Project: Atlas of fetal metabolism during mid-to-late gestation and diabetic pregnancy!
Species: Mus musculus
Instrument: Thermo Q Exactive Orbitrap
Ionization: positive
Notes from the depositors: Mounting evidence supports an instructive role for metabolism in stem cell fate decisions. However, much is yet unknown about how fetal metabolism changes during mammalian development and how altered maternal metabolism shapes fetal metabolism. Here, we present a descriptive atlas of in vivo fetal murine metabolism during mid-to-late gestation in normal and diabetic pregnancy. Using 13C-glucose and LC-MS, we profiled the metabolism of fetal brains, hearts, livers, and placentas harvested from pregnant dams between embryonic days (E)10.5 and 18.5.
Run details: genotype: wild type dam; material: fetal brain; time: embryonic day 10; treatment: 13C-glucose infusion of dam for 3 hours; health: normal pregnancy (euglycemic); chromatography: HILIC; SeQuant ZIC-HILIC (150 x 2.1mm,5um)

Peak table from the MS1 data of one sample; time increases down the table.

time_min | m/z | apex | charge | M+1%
12.70 | 128.1070 | 7.3e3 | - | -
12.70 | 183.0978 | 6.5e3 | - | -
12.70 | 380.1907 | 5.5e3 | - | -
12.76 | 123.0404 | 1.4e5 | 1 | 14
12.76 | 139.0178 | 1.4e5 | 1 | 6
12.76 | 175.1362 | 2.6e4 | - | -
12.76 | 157.0283 | 1.1e4 | - | -
12.76 | 141.0909 | 1.0e4 | - | -
12.76 | 179.0903 | 9.0e3 | - | -
12.76 | 118.1203 | 8.3e3 | - | -
12.76 | 240.9246 | 8.1e3 | - | -
12.76 | 180.9039 | 6.8e3 | - | -
12.76 | 300.2009 | 5.9e3 | - | -
12.76 | 231.1432 | 5.1e3 | - | -
12.82 | 175.1786 | 1.2e5 | 1 | 15
12.82 | 212.1276 | 7.6e4 | - | -
12.82 | 118.1003 | 8.9e3 | - | -
12.82 | 207.1242 | 8.2e3 | - | -
12.82 | 278.2109 | 7.5e3 | - | -
12.82 | 160.1330 | 7.2e3 | - | -
12.82 | 204.0072 | 6.5e3 | - | -
12.82 | 144.1382 | 6.4e3 | - | -
12.82 | 177.9572 | 6.3e3 | - | -
12.82 | 370.2327 | 6.1e3 | - | -
12.82 | 129.0659 | 5.5e3 | - | -
12.87 | 175.1447 | 2.0e5 | - | -
12.87 | 175.0957 | 8.4e4 | - | -
12.87 | 212.0637 | 5.8e4 | - | -
12.87 | 175.1826 | 3.0e4 | - | -
12.87 | 163.0327 | 2.4e4 | - | -
12.87 | 244.0331 | 1.0e4 | - | -
12.87 | 396.9151 | 9.5e3 | - | -
12.87 | 173.1284 | 9.2e3 | - | -
12.87 | 354.0350 | 7.9e3 | - | -
12.87 | 118.0735 | 6.3e3 | - | -
12.87 | 354.0227 | 5.7e3 | - | -
12.87 | 103.0870 | 5.6e3 | - | -
12.93 | 201.9725 | 2.3e4 | - | -
12.93 | 176.9614 | 1.1e4 | - | -
12.93 | 391.9598 | 1.1e4 | - | -
12.93 | 313.9826 | 1.0e4 | - | -
12.93 | 260.0101 | 9.1e3 | - | -
12.93 | 322.9094 | 8.5e3 | - | -
12.93 | 270.1806 | 6.5e3 | - | -
12.93 | 304.9907 | 6.0e3 | - | -
12.93 | 331.0014 | 5.3e3 | - | -
12.93 | 201.1233 | 5.1e3 | - | -
12.93 | 188.9575 | 5.0e3 | - | -
12.99 | 158.9218 | 1.2e4 | - | -
12.99 | 312.9996 | 9.2e3 | - | -
12.99 | 252.1628 | 9.1e3 | - | -
12.99 | 198.9430 | 8.9e3 | - | -
12.99 | 332.0532 | 8.8e3 | - | -
12.99 | 92.0710 | 5.4e3 | - | -
13.04 | 139.0178 | 1.5e5 | - | -
13.04 | 212.0119 | 7.9e4 | 1 | 8
13.04 | 142.9480 | 7.0e4 | - | -
13.04 | 190.1316 | 3.0e4 | - | -
13.04 | 217.9498 | 2.2e4 | - | -
13.04 | 211.1166 | 1.6e4 | - | -
13.04 | 180.0616 | 1.3e4 | - | -
13.04 | 180.0863 | 8.1e3 | - | -
13.04 | 318.9378 | 7.5e3 | - | -
13.04 | 104.0824 | 7.4e3 | - | -
13.04 | 201.1122 | 6.8e3 | - | -
13.04 | 309.0938 | 6.7e3 | - | -
13.04 | 309.1650 | 4.9e3 | - | -
13.10 | 218.9839 | 2.6e4 | - | -
13.10 | 275.0905 | 2.2e4 | - | -
13.10 | 189.0661 | 1.9e4 | - | -
13.10 | 242.9989 | 1.9e4 | - | -
13.10 | 144.1130 | 1.8e4 | - | -
13.10 | 189.1254 | 1.4e4 | - | -
13.10 | 400.8864 | 7.4e3 | - | -
13.10 | 137.9802 | 7.0e3 | - | -
13.10 | 73.0654 | 6.1e3 | - | -
13.10 | 232.1174 | 5.4e3 | - | -
13.10 | 213.1839 | 4.4e3 | - | -
13.10 | 113.0712 | 4.2e3 | - | -
13.10 | 142.0055 | 3.9e3 | - | -
13.16 | 189.2049 | 1.4e4 | - | -
13.22 | 451.1184 | 1.4e4 | - | -
13.22 | 104.0673 | 4.1e3 | - | -
13.28 | 205.0041 | 9.6e3 | - | -
13.28 | 342.2012 | 6.2e3 | - | -
13.28 | 171.1727 | 5.4e3 | - | -
13.28 | 399.1436 | 4.7e3 | - | -
13.28 | 179.9905 | 4.0e3 | - | -
13.34 | 112.0759 | 4.2e3 | - | -
13.40 | 277.0944 | 7.5e3 | - | -
13.45 | 223.9540 | 2.0e4 | - | -
13.52 | 212.0750 | 1.1e4 | - | -
13.52 | 196.0393 | 4.1e3 | - | -
13.52 | 253.9664 | 3.6e3 | - | -
13.58 | 161.0920 | 4.8e3 | - | -
13.58 | 130.0975 | 4.0e3 | - | -
13.58 | 81.0453 | 3.7e3 | - | -
13.64 | 250.1796 | 4.9e3 | - | -
13.64 | 220.9191 | 4.1e3 | - | -
13.64 | 271.2261 | 3.6e3 | - | -
13.69 | 212.1247 | 2.0e4 | - | -
13.69 | 197.0084 | 1.6e4 | - | -
13.69 | 153.0505 | 4.2e3 | - | -
13.69 | 155.9816 | 4.1e3 | - | -
13.69 | 348.9765 | 4.0e3 | - | -
13.69 | 126.0526 | 3.9e3 | - | -
13.69 | 213.1232 | 3.9e3 | - | -
13.69 | 221.0882 | 3.7e3 | - | -
13.69 | 91.0543 | 3.6e3 | - | -
13.75 | 123.0072 | 6.9e3 | - | -
13.75 | 145.1082 | 6.9e3 | - | -
13.75 | 156.9905 | 3.9e3 | - | -
13.75 | 164.1280 | 3.2e3 | - | -
13.81 | 257.9322 | 2.1e5 | - | -
13.81 | 262.8877 | 5.8e4 | - | -
13.81 | 279.9142 | 2.9e4 | - | -
13.81 | 284.8695 | 2.7e4 | - | -
13.81 | 320.9275 | 8.7e3 | - | -
13.81 | 325.8956 | 7.0e3 | - | -
13.81 | 366.9098 | 6.9e3 | - | -
13.81 | 469.0195 | 5.8e3 | - | -
13.81 | 300.8434 | 5.4e3 | - | -
13.81 | 303.9019 | 4.7e3 | - | -
13.81 | 200.2009 | 4.3e3 | - | -
13.81 | 128.0819 | 4.2e3 | - | -
13.81 | 325.8836 | 4.0e3 | - | -
13.81 | 167.1470 | 3.6e3 | - | -
13.87 | 274.9587 | 6.3e4 | - | -
13.87 | 212.0129 | 5.6e4 | - | -
13.87 | 360.9050 | 8.0e3 | - | -
13.87 | 344.9279 | 7.2e3 | - | -
13.87 | 173.1167 | 6.8e3 | - | -
13.87 | 306.8514 | 6.2e3 | - | -
13.87 | 187.9448 | 3.7e3 | - | -
13.93 | 221.0230 | 5.7e3 | - | -
14.05 | 337.8982 | 1.2e5 | - | -
14.05 | 354.9247 | 8.4e4 | - | -
14.05 | 342.8536 | 3.1e4 | - | -
14.05 | 359.8801 | 2.6e4 | - | -
14.05 | 364.8354 | 2.1e4 | - | -
14.05 | 400.8951 | 1.5e4 | - | -
14.05 | 212.0715 | 1.1e4 | - | -
14.05 | 386.8171 | 6.8e3 | - | -
14.05 | 237.0006 | 4.2e3 | - | -
14.05 | 186.1852 | 3.7e3 | - | -
14.05 | 156.1382 | 3.5e3 | - | -
14.05 | 306.1805 | 3.4e3 | - | -
14.11 | 141.0508 | 5.6e4 | - | -
14.11 | 212.1308 | 3.3e4 | - | -
14.11 | 405.8495 | 7.4e3 | - | -
14.17 | 212.0100 | 3.0e4 | - | -
14.17 | 171.1719 | 6.0e3 | - | -
14.17 | 112.0759 | 4.0e3 | - | -
14.17 | 217.0817 | 3.9e3 | - | -
14.17 | 91.0546 | 3.4e3 | - | -
14.29 | 223.9860 | 8.0e3 | - | -
14.29 | 274.9308 | 5.3e3 | - | -
14.35 | 249.1958 | 4.3e3 | - | -
14.41 | 212.1278 | 5.4e4 | - | -
14.41 | 284.1962 | 2.3e4 | - | -
14.41 | 118.1004 | 7.0e3 | - | -
14.41 | 267.9761 | 5.5e3 | - | -
14.41 | 354.0227 | 4.0e3 | - | -
14.41 | 167.1470 | 3.7e3 | - | -
14.59 | 212.0591 | 5.0e4 | - | -
14.59 | 212.1053 | 3.6e4 | - | -
14.59 | 212.1369 | 1.7e4 | - | -
14.59 | 497.8870 | 9.3e3 | - | -
14.59 | 437.9242 | 7.8e3 | - | -
14.59 | 274.1756 | 3.9e3 | - | -
14.64 | 212.1774 | 5.5e4 | - | -
14.64 | 212.1328 | 2.4e4 | - | -
14.64 | 434.8910 | 2.0e4 | - | -
14.64 | 346.9810 | 2.0e4 | - | -
14.64 | 212.0515 | 1.4e4 | - | -
14.64 | 417.8644 | 8.0e3 | - | -
14.64 | 142.0517 | 6.4e3 | - | -
14.64 | 355.9441 | 5.6e3 | - | -
14.64 | 171.0878 | 4.7e3 | - | -
14.64 | 204.1594 | 4.5e3 | - | -
14.64 | 221.0882 | 4.4e3 | - | -
14.64 | 258.1558 | 4.3e3 | - | -
14.64 | 242.9069 | 4.2e3 | - | -
14.71 | 291.0680 | 1.4e4 | - | -
14.71 | 290.0340 | 1.0e4 | - | -
14.71 | 280.9832 | 9.3e3 | - | -
14.71 | 212.1186 | 8.3e3 | - | -
14.71 | 380.1905 | 4.5e3 | - | -
14.71 | 225.1956 | 3.7e3 | - | -
14.71 | 205.1181 | 3.5e3 | - | -
14.76 | 212.0630 | 4.6e4 | - | -
14.76 | 453.9020 | 5.6e3 | - | -
14.76 | 154.0861 | 4.2e3 | - | -
14.76 | 348.9770 | 4.0e3 | - | -
14.76 | 399.1435 | 3.8e3 | - | -
14.82 | 370.9812 | 1.1e4 | - | -
14.82 | 373.9441 | 9.9e3 | - | -
14.82 | 432.8865 | 7.7e3 | - | -
14.82 | 257.9668 | 6.0e3 | - | -
14.82 | 206.1388 | 4.7e3 | - | -
